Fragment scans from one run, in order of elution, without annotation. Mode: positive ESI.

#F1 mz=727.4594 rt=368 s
{"productMz": [200.095, 227.123, 244.118, 270.978, 432.901, 463.268, 641.336, 641.410, 656.209, 727.459],
 "I": [11, 8, 10, 8, 8, 8, 12, 11, 8, 100]}

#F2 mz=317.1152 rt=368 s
{"productMz": [81.057, 130.015, 154.910, 160.973, 160.992, 179.003, 204.987, 217.050, 278.987, 315.176],
 "I": [56, 60, 44, 58, 100, 46, 47, 50, 50, 47]}

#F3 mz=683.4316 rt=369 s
{"productMz": [171.063, 224.905, 261.042, 264.970, 423.228, 540.481, 569.316, 680.456, 681.455, 683.433],
 "I": [7, 7, 7, 8, 9, 8, 7, 7, 8, 100]}

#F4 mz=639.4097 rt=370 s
{"productMz": [171.064, 202.085, 247.025, 271.148, 273.108, 301.142, 314.826, 375.198, 553.310, 639.408],
 "I": [9, 8, 8, 10, 8, 15, 9, 11, 12, 100]}

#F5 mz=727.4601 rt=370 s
{"productMz": [165.989, 184.070, 199.091, 200.104, 215.087, 364.187, 481.242, 511.061, 678.714, 727.465],
 "I": [28, 24, 22, 23, 22, 24, 25, 26, 23, 100]}

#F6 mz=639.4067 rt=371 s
{"productMz": [133.089, 159.040, 201.076, 248.786, 280.688, 377.973, 419.227, 553.301, 554.297, 639.408],
 "I": [5, 5, 5, 5, 5, 5, 6, 11, 6, 100]}

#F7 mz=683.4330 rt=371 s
{"productMz": [158.979, 291.066, 301.144, 305.116, 311.160, 314.194, 357.089, 397.111, 573.355, 683.430],
 "I": [17, 14, 27, 15, 20, 17, 14, 14, 14, 100]}

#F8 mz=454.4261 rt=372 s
{"productMz": [157.080, 185.092, 233.094, 297.272, 323.093, 344.963, 346.888, 351.287, 354.341, 412.192],
 "I": [53, 55, 55, 100, 63, 50, 53, 57, 54, 52]}

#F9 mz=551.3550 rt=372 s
{"productMz": [117.960, 119.957, 133.975, 141.058, 168.935, 227.921, 416.791, 465.244, 466.232, 551.355],
 "I": [12, 10, 12, 10, 10, 10, 12, 20, 16, 100]}

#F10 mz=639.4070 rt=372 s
{"productMz": [135.004, 140.067, 202.108, 236.082, 240.919, 301.142, 341.250, 621.639, 635.581, 639.404],
 "I": [14, 14, 17, 14, 15, 14, 15, 15, 14, 100]}

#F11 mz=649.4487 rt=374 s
{"productMz": [236.982, 250.188, 298.289, 345.255, 359.236, 360.833, 440.942, 481.286, 551.853, 649.451],
 "I": [4, 4, 5, 4, 5, 5, 5, 5, 5, 100]}

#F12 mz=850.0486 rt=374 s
{"productMz": [223.207, 367.216, 431.953, 451.961, 453.192, 563.941, 627.988, 754.891, 784.018, 807.988],
 "I": [17, 17, 17, 18, 21, 19, 19, 17, 17, 100]}

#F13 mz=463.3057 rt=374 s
{"productMz": [117.021, 127.023, 155.068, 240.994, 251.067, 299.307, 347.032, 351.208, 403.191, 463.302],
 "I": [26, 26, 33, 43, 28, 27, 27, 29, 29, 100]}

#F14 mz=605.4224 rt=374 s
{"productMz": [251.067, 291.165, 315.199, 336.236, 356.980, 362.158, 375.709, 437.230, 442.925, 605.424],
 "I": [5, 6, 7, 5, 7, 5, 6, 5, 5, 100]}

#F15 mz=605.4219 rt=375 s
{"productMz": [263.869, 274.168, 315.191, 337.093, 340.736, 389.946, 437.247, 510.508, 534.183, 605.420],
 "I": [6, 6, 14, 6, 6, 6, 6, 7, 6, 100]}

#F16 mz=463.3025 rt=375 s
{"productMz": [162.005, 225.141, 300.862, 359.258, 377.189, 377.231, 378.201, 405.388, 453.768, 463.303],
 "I": [11, 15, 15, 14, 11, 10, 19, 10, 11, 100]}

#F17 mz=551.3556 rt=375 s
{"productMz": [202.949, 225.966, 285.107, 285.252, 316.010, 332.226, 354.352, 411.954, 452.218, 551.353],
 "I": [17, 19, 18, 18, 15, 16, 22, 16, 17, 100]}

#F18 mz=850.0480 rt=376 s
{"productMz": [216.971, 328.969, 329.977, 359.938, 431.978, 470.972, 563.968, 637.977, 675.985, 807.997],
 "I": [20, 20, 33, 19, 20, 20, 20, 21, 38, 100]}

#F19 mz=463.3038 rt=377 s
{"productMz": [189.118, 221.184, 309.288, 314.197, 331.146, 353.143, 416.048, 419.172, 421.199, 463.303],
 "I": [18, 16, 20, 15, 14, 14, 22, 15, 19, 100]}

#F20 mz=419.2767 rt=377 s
{"productMz": [175.019, 192.066, 205.132, 212.147, 266.137, 293.140, 298.182, 332.182, 341.335, 419.276],
 "I": [20, 16, 23, 15, 19, 14, 18, 15, 14, 100]}

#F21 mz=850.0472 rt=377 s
{"productMz": [235.990, 246.922, 294.933, 295.172, 359.941, 491.125, 655.994, 675.975, 808.004, 808.997],
 "I": [19, 15, 15, 14, 15, 15, 16, 27, 100, 27]}

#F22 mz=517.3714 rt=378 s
{"productMz": [137.096, 163.951, 276.900, 296.206, 309.740, 326.166, 367.209, 370.255, 479.310, 517.371],
 "I": [4, 6, 4, 5, 4, 6, 5, 5, 19, 100]}

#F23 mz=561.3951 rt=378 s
{"productMz": [123.121, 229.833, 280.935, 299.021, 379.154, 409.204, 428.226, 558.780, 559.373, 561.393],
 "I": [32, 32, 25, 28, 25, 23, 28, 30, 24, 100]}

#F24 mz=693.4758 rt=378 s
{"productMz": [175.116, 247.181, 274.003, 323.179, 331.222, 348.944, 371.155, 414.904, 487.225, 693.474],
 "I": [9, 10, 8, 8, 9, 9, 8, 8, 8, 100]}

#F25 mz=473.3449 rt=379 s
{"productMz": [163.066, 178.884, 299.999, 311.842, 353.850, 371.234, 373.198, 407.193, 416.345, 473.345],
 "I": [13, 12, 11, 14, 12, 12, 13, 12, 10, 100]}

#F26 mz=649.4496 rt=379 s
{"productMz": [94.920, 149.129, 191.906, 232.111, 236.149, 311.262, 357.939, 425.265, 453.171, 649.450],
 "I": [9, 9, 10, 9, 12, 9, 9, 9, 10, 100]}

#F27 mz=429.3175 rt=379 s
{"productMz": [65.908, 95.087, 145.016, 184.097, 202.108, 203.108, 215.160, 259.875, 282.189, 429.318],
 "I": [14, 16, 17, 14, 14, 14, 16, 14, 16, 100]}

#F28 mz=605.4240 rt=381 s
{"productMz": [95.046, 158.962, 239.889, 240.830, 241.161, 259.161, 276.917, 380.718, 491.549, 605.426],
 "I": [6, 6, 6, 6, 6, 7, 6, 6, 6, 100]}

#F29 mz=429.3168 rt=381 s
{"productMz": [173.024, 209.117, 229.984, 281.119, 283.279, 312.299, 388.277, 403.203, 407.780, 417.312],
 "I": [83, 85, 100, 85, 75, 75, 75, 79, 83, 79]}

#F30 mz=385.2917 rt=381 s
{"productMz": [97.065, 118.893, 147.085, 160.008, 177.103, 184.099, 189.159, 207.032, 382.273, 385.292],
 "I": [57, 57, 64, 53, 63, 51, 46, 49, 46, 100]}

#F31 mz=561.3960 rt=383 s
{"productMz": [133.089, 154.124, 284.174, 360.251, 374.761, 419.229, 434.397, 454.299, 494.350, 561.403],
 "I": [12, 11, 9, 10, 12, 10, 9, 10, 9, 100]}

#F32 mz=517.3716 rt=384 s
{"productMz": [129.967, 240.151, 262.020, 365.129, 438.359, 456.027, 495.103, 503.155, 515.435, 517.367],
 "I": [16, 18, 21, 15, 16, 20, 16, 18, 16, 100]}

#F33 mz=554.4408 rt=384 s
{"productMz": [102.091, 123.118, 210.867, 267.994, 283.260, 284.266, 339.939, 340.319, 341.321, 549.886],
 "I": [21, 20, 11, 15, 100, 27, 12, 90, 27, 13]}

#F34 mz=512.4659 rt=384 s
{"productMz": [90.973, 117.084, 150.142, 197.052, 213.218, 267.180, 275.118, 311.292, 367.743, 368.356],
 "I": [41, 41, 57, 44, 41, 48, 41, 47, 40, 100]}

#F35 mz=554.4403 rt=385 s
{"productMz": [102.095, 103.095, 129.133, 226.053, 283.260, 284.266, 300.296, 340.324, 341.323, 422.299],
 "I": [12, 15, 12, 13, 38, 20, 14, 100, 31, 12]}

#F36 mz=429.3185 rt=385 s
{"productMz": [132.022, 149.066, 176.143, 178.015, 214.137, 311.283, 369.349, 383.242, 421.996, 429.318],
 "I": [14, 13, 16, 14, 13, 13, 14, 13, 15, 100]}

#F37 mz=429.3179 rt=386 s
{"productMz": [103.958, 110.106, 126.042, 140.149, 246.265, 338.780, 344.198, 356.194, 407.265, 429.317],
 "I": [10, 10, 10, 9, 10, 12, 12, 9, 13, 100]}

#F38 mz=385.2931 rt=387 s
{"productMz": [92.026, 118.049, 124.081, 134.065, 171.100, 213.160, 260.190, 269.760, 371.949, 385.292],
 "I": [25, 33, 29, 21, 22, 28, 20, 20, 25, 100]}

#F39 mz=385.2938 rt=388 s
{"productMz": [142.086, 145.064, 155.962, 193.207, 309.206, 326.850, 343.205, 343.279, 344.146, 385.290],
 "I": [23, 27, 24, 26, 23, 29, 29, 31, 23, 100]}

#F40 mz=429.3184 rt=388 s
{"productMz": [109.097, 133.977, 162.124, 202.119, 244.831, 326.317, 343.172, 344.261, 378.918, 429.318],
 "I": [25, 28, 28, 28, 23, 34, 36, 24, 25, 100]}

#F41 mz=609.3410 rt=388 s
{"productMz": [293.960, 309.232, 310.329, 312.288, 321.250, 325.193, 342.896, 368.348, 606.778, 609.336],
 "I": [11, 11, 11, 12, 12, 12, 11, 23, 11, 100]}

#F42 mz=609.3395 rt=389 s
{"productMz": [135.002, 137.133, 145.016, 145.052, 309.201, 309.880, 368.358, 508.681, 601.329, 606.283],
 "I": [61, 34, 32, 36, 35, 35, 100, 36, 33, 34]}

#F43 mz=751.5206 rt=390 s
{"productMz": [288.920, 339.103, 439.163, 462.433, 525.798, 528.832, 617.003, 683.419, 689.761, 751.519],
 "I": [18, 17, 24, 19, 21, 17, 19, 19, 20, 100]}

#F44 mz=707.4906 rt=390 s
{"productMz": [363.826, 422.160, 558.488, 598.760, 610.023, 616.811, 632.119, 652.298, 661.946, 707.488],
 "I": [6, 6, 5, 5, 7, 5, 5, 6, 5, 100]}

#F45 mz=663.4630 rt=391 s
{"productMz": [301.145, 345.162, 371.159, 380.217, 387.215, 399.260, 548.468, 551.314, 661.808, 663.464],
 "I": [5, 4, 4, 5, 5, 5, 5, 4, 5, 100]}

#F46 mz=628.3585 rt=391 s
{"productMz": [103.073, 110.095, 138.094, 219.196, 317.182, 389.131, 446.195, 471.180, 482.151, 549.975],
 "I": [52, 94, 100, 62, 53, 53, 71, 56, 56, 53]}

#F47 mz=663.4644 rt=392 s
{"productMz": [105.938, 311.262, 425.163, 439.205, 481.269, 495.218, 552.327, 579.045, 607.372, 663.466],
 "I": [5, 5, 5, 5, 6, 5, 6, 5, 4, 100]}

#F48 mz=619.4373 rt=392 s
{"productMz": [116.942, 301.138, 313.200, 329.258, 350.262, 409.292, 421.187, 542.347, 616.371, 619.437],
 "I": [5, 6, 7, 6, 5, 6, 6, 7, 6, 100]}

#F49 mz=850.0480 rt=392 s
{"productMz": [175.974, 227.918, 291.189, 299.927, 319.941, 341.916, 429.227, 615.976, 808.001, 808.125],
 "I": [17, 17, 17, 17, 18, 17, 18, 17, 100, 17]}

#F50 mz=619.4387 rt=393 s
{"productMz": [155.072, 171.100, 215.128, 415.167, 418.056, 437.249, 468.931, 565.964, 600.924, 619.438],
 "I": [4, 3, 3, 4, 4, 7, 4, 3, 4, 100]}

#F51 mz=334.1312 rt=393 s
{"productMz": [126.018, 145.072, 174.036, 182.082, 198.023, 239.104, 246.900, 266.131, 267.128, 281.150],
 "I": [44, 43, 45, 47, 45, 51, 40, 100, 58, 40]}

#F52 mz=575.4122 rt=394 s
{"productMz": [129.063, 177.029, 232.032, 285.057, 307.241, 344.073, 376.165, 393.208, 439.706, 575.412],
 "I": [5, 5, 5, 5, 4, 4, 5, 10, 4, 100]}

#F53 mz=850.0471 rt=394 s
{"productMz": [236.982, 311.108, 363.276, 451.952, 523.952, 543.964, 563.968, 675.974, 707.315, 808.002],
 "I": [28, 30, 26, 30, 32, 30, 31, 30, 26, 100]}

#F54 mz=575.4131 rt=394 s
{"productMz": [227.915, 297.245, 299.955, 393.206, 425.853, 479.746, 488.438, 503.499, 561.375, 575.413],
 "I": [3, 3, 3, 5, 3, 3, 3, 3, 3, 100]}

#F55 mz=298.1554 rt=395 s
{"productMz": [108.055, 121.066, 133.108, 136.053, 139.058, 225.102, 242.092, 243.099, 282.121, 298.155],
 "I": [28, 16, 17, 20, 20, 17, 100, 16, 20, 15]}

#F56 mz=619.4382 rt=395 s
{"productMz": [156.951, 189.137, 286.996, 343.172, 365.974, 378.213, 424.474, 492.017, 515.124, 619.437],
 "I": [23, 24, 24, 23, 28, 29, 25, 24, 25, 100]}

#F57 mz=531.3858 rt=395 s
{"productMz": [153.011, 300.807, 314.836, 321.923, 323.949, 343.040, 400.020, 490.332, 497.258, 531.388],
 "I": [12, 11, 12, 10, 11, 10, 10, 15, 10, 100]}

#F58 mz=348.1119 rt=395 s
{"productMz": [102.085, 103.105, 139.053, 179.940, 182.096, 198.127, 247.122, 250.292, 330.100, 332.277],
 "I": [43, 33, 40, 38, 30, 49, 36, 32, 100, 36]}

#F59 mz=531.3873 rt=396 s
{"productMz": [107.982, 165.945, 300.890, 301.933, 329.132, 349.183, 376.925, 435.268, 489.583, 531.385],
 "I": [6, 6, 6, 6, 6, 9, 8, 6, 7, 100]}

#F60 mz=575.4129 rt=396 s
{"productMz": [205.763, 213.157, 287.839, 318.896, 331.222, 410.066, 412.318, 421.947, 565.334, 575.411],
 "I": [12, 13, 12, 12, 12, 14, 12, 12, 14, 100]}

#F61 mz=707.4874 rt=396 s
{"productMz": [161.014, 191.080, 230.105, 235.990, 304.890, 326.767, 340.321, 522.786, 603.229, 707.490],
 "I": [25, 28, 31, 31, 26, 32, 25, 27, 30, 100]}

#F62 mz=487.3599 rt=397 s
{"productMz": [149.032, 180.100, 184.889, 209.114, 214.117, 278.024, 361.158, 457.222, 485.390, 487.359],
 "I": [11, 10, 7, 7, 9, 9, 8, 7, 11, 100]}

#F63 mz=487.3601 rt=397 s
{"productMz": [116.966, 201.042, 218.263, 246.131, 363.837, 432.201, 443.210, 472.048, 485.289, 487.360],
 "I": [7, 7, 7, 9, 7, 8, 7, 8, 7, 100]}

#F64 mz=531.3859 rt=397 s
{"productMz": [102.928, 152.999, 195.001, 250.179, 258.872, 265.109, 292.695, 386.029, 446.039, 531.385],
 "I": [12, 14, 13, 14, 13, 13, 13, 14, 13, 100]}

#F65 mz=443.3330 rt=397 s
{"productMz": [119.084, 157.088, 177.161, 209.082, 223.136, 231.808, 254.132, 331.251, 378.844, 443.331],
 "I": [18, 20, 19, 18, 19, 21, 19, 18, 22, 100]}

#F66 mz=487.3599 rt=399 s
{"productMz": [122.094, 155.089, 206.943, 264.099, 286.184, 359.783, 393.191, 428.081, 485.097, 487.360],
 "I": [16, 15, 14, 15, 15, 14, 17, 14, 21, 100]}

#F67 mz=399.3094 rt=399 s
{"productMz": [86.937, 163.155, 174.906, 189.159, 193.016, 204.802, 217.100, 231.817, 313.193, 399.309],
 "I": [27, 38, 21, 25, 24, 37, 32, 28, 24, 100]}

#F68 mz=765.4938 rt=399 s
{"productMz": [138.091, 166.084, 192.182, 236.170, 332.945, 343.187, 382.370, 430.750, 433.369, 765.487],
 "I": [23, 21, 21, 27, 22, 29, 26, 31, 21, 100]}

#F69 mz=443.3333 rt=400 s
{"productMz": [97.880, 124.127, 141.051, 197.111, 255.216, 261.125, 299.951, 355.222, 417.206, 443.337],
 "I": [16, 19, 17, 15, 13, 14, 13, 12, 16, 100]}

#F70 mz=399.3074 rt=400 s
{"productMz": [95.962, 114.088, 117.075, 144.081, 147.124, 235.944, 243.158, 331.856, 334.228, 399.310],
 "I": [16, 19, 17, 18, 21, 23, 20, 17, 19, 100]}

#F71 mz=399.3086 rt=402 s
{"productMz": [105.074, 132.019, 135.122, 147.114, 185.892, 190.171, 215.178, 335.317, 346.069, 399.309],
 "I": [36, 25, 37, 29, 26, 24, 24, 27, 25, 100]}

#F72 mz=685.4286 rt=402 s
{"productMz": [117.050, 135.004, 244.856, 295.268, 317.938, 354.012, 385.181, 478.823, 629.380, 685.429],
 "I": [59, 70, 69, 57, 56, 55, 59, 52, 60, 100]}

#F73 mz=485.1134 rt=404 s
{"productMz": [130.089, 186.136, 201.110, 242.113, 247.159, 285.101, 382.062, 452.400, 483.358, 485.120],
 "I": [54, 50, 58, 66, 61, 70, 62, 53, 61, 100]}

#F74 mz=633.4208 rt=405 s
{"productMz": [150.066, 229.924, 256.977, 277.905, 326.264, 365.164, 400.980, 450.147, 537.523, 633.415],
 "I": [23, 26, 24, 26, 25, 37, 26, 25, 32, 100]}

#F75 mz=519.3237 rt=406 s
{"productMz": [111.081, 119.086, 128.063, 145.098, 158.110, 159.114, 175.142, 187.147, 237.165, 403.298],
 "I": [48, 100, 57, 61, 60, 57, 53, 86, 60, 52]}

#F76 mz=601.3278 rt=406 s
{"productMz": [119.086, 123.119, 159.117, 227.150, 375.305, 403.303, 465.341, 541.305, 542.307, 601.327],
 "I": [43, 24, 34, 34, 32, 45, 71, 100, 39, 30]}

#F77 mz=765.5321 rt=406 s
{"productMz": [101.076, 107.969, 214.064, 245.152, 441.787, 446.800, 456.337, 559.044, 755.728, 765.530],
 "I": [17, 21, 15, 16, 16, 16, 15, 16, 18, 100]}

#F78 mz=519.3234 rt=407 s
{"productMz": [107.087, 131.084, 145.101, 147.115, 157.101, 159.116, 161.133, 171.117, 173.131, 185.132],
 "I": [100, 68, 100, 86, 71, 85, 87, 70, 85, 80]}

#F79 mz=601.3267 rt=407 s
{"productMz": [289.171, 329.135, 375.319, 465.328, 466.335, 483.358, 541.301, 542.312, 543.303, 601.326],
 "I": [35, 29, 27, 97, 59, 29, 100, 47, 28, 50]}

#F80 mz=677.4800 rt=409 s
{"productMz": [158.959, 301.729, 301.936, 348.784, 368.357, 438.225, 481.258, 574.117, 675.937, 677.479],
 "I": [5, 5, 6, 5, 6, 6, 5, 5, 5, 100]}

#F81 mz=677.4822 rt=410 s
{"productMz": [111.115, 184.881, 255.104, 311.269, 335.109, 365.970, 411.248, 440.270, 591.806, 677.479],
 "I": [6, 6, 6, 5, 6, 7, 6, 6, 6, 100]}

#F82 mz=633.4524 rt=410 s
{"productMz": [184.070, 211.026, 312.672, 356.874, 394.016, 406.234, 430.213, 437.237, 545.378, 633.449],
 "I": [9, 9, 10, 11, 10, 12, 10, 11, 10, 100]}

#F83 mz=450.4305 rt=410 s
{"productMz": [135.002, 149.000, 173.011, 202.974, 293.148, 311.298, 367.369, 387.242, 407.780, 448.307],
 "I": [51, 51, 53, 63, 58, 100, 52, 50, 77, 50]}

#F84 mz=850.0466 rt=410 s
{"productMz": [173.115, 322.932, 339.946, 379.038, 523.956, 543.933, 656.030, 672.454, 675.984, 808.004],
 "I": [15, 15, 15, 15, 18, 16, 24, 17, 23, 100]}

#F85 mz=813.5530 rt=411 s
{"productMz": [133.984, 135.002, 244.722, 305.763, 342.870, 429.454, 482.295, 506.693, 810.967, 813.565],
 "I": [31, 37, 32, 40, 31, 31, 38, 33, 39, 100]}

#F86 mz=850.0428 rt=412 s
{"productMz": [147.008, 192.942, 226.937, 563.972, 595.001, 655.969, 707.733, 780.055, 808.000, 809.004],
 "I": [34, 36, 34, 34, 36, 34, 38, 41, 100, 47]}

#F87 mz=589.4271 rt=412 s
{"productMz": [205.015, 213.107, 271.145, 291.243, 346.791, 393.159, 393.203, 581.197, 587.365, 589.430],
 "I": [7, 8, 8, 8, 8, 8, 14, 9, 10, 100]}

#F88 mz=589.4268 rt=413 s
{"productMz": [69.923, 86.956, 146.986, 291.236, 342.314, 393.213, 510.301, 529.235, 535.375, 589.428],
 "I": [4, 5, 5, 4, 5, 5, 4, 4, 4, 100]}

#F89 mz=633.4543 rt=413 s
{"productMz": [138.069, 155.109, 333.264, 352.261, 364.875, 365.323, 399.200, 630.724, 631.400, 633.453],
 "I": [24, 25, 22, 22, 20, 28, 20, 24, 23, 100]}

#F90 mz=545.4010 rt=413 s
{"productMz": [107.008, 107.967, 156.943, 188.145, 203.119, 215.184, 299.958, 311.859, 533.971, 545.398],
 "I": [11, 11, 10, 13, 12, 10, 12, 13, 12, 100]}

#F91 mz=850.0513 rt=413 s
{"productMz": [164.954, 279.203, 283.848, 366.168, 413.292, 428.193, 432.929, 699.012, 808.004, 808.995],
 "I": [38, 46, 40, 39, 40, 42, 41, 50, 100, 37]}

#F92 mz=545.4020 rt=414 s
{"productMz": [201.051, 261.141, 274.181, 349.171, 364.297, 366.976, 436.265, 505.345, 514.689, 545.401],
 "I": [9, 7, 7, 11, 8, 7, 10, 8, 8, 100]}

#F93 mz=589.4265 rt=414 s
{"productMz": [121.067, 173.076, 200.078, 232.171, 243.854, 302.095, 447.355, 586.860, 587.659, 589.428],
 "I": [13, 11, 11, 11, 11, 12, 12, 12, 16, 100]}

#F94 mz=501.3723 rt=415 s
{"productMz": [187.090, 221.068, 242.838, 245.186, 259.231, 316.194, 318.260, 407.044, 457.239, 501.374],
 "I": [10, 8, 7, 8, 9, 8, 10, 8, 8, 100]}

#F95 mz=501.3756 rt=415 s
{"productMz": [177.946, 184.107, 221.077, 224.070, 231.926, 240.148, 338.242, 399.089, 416.202, 501.377],
 "I": [6, 6, 6, 6, 6, 6, 6, 7, 6, 100]}

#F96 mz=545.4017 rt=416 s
{"productMz": [129.059, 219.102, 229.058, 265.145, 343.224, 355.136, 530.069, 532.248, 539.564, 545.399],
 "I": [19, 14, 12, 15, 13, 15, 13, 16, 14, 100]}

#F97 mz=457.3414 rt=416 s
{"productMz": [149.866, 180.009, 184.900, 204.822, 254.050, 255.060, 331.218, 348.877, 356.164, 457.345],
 "I": [31, 33, 32, 36, 50, 30, 30, 44, 35, 100]}

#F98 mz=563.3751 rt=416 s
{"productMz": [129.990, 158.967, 253.910, 316.208, 333.929, 371.075, 373.256, 388.245, 561.388, 563.373],
 "I": [42, 42, 47, 39, 48, 48, 41, 46, 100, 86]}

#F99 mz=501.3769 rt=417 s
{"productMz": [99.951, 107.084, 158.959, 174.101, 189.129, 223.115, 303.200, 363.234, 499.390, 501.374],
 "I": [13, 14, 13, 13, 16, 17, 14, 13, 13, 100]}

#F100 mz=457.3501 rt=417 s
{"productMz": [109.099, 132.088, 217.180, 227.173, 237.144, 261.124, 278.250, 348.168, 382.938, 457.349],
 "I": [11, 13, 14, 12, 16, 12, 11, 12, 12, 100]}

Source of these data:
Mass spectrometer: maXis
Run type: standard
Dose: 10 µM
Extract: methanol
Project: NIH Pharmacologically Active Library
Repository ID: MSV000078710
